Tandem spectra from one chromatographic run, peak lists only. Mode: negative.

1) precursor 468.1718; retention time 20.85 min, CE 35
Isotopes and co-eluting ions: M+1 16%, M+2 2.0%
* <337.1830, 2>
* <339.1763, 100>
* <340.2395, 10>
* <385.1685, 18>
* <422.8616, 7>
* <425.1354, 2>

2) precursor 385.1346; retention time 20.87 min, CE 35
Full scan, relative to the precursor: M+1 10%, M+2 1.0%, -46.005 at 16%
* <339.1884, 100>

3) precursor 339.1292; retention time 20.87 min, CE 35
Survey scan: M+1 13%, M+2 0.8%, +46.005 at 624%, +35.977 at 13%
* <100.9904, 2>
* <160.9313, 7>
* <207.1346, 100>

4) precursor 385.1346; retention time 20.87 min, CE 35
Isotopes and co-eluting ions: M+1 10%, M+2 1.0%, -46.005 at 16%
* <339.2244, 13>
* <340.1670, 100>

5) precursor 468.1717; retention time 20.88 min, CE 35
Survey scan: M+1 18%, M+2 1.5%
* <339.2637, 100>
* <384.2339, 2>

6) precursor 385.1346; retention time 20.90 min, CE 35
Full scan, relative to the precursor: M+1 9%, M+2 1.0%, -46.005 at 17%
* <339.1646, 100>

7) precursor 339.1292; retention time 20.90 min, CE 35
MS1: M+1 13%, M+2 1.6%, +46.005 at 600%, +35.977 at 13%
* <160.9834, 8>
* <207.0379, 100>
* <233.1105, 2>

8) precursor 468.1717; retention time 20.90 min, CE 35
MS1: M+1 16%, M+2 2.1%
* <339.2021, 100>
* <384.0636, 5>

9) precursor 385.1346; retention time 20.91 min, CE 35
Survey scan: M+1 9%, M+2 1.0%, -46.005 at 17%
* <339.2504, 8>
* <340.1248, 100>

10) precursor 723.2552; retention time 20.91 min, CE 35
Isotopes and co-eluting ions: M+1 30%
* <383.2544, 100>
* <703.3525, 68>

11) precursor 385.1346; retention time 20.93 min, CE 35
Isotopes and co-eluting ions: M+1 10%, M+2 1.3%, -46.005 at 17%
* <339.1723, 100>

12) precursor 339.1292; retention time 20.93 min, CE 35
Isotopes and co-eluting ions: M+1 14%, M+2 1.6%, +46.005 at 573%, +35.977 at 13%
* <161.0030, 8>
* <207.0688, 100>
* <233.0886, 2>

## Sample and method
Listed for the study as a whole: Petroselinum crispum, blank sample
Acquired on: LTQ-FT (Thermo Fisher Scientific)
Run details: cultivar: Paramount; treatment: cultivation shelf grown; tissue: root; organism: Petroselinum crispum
Project: LC-MS analysis of parsley
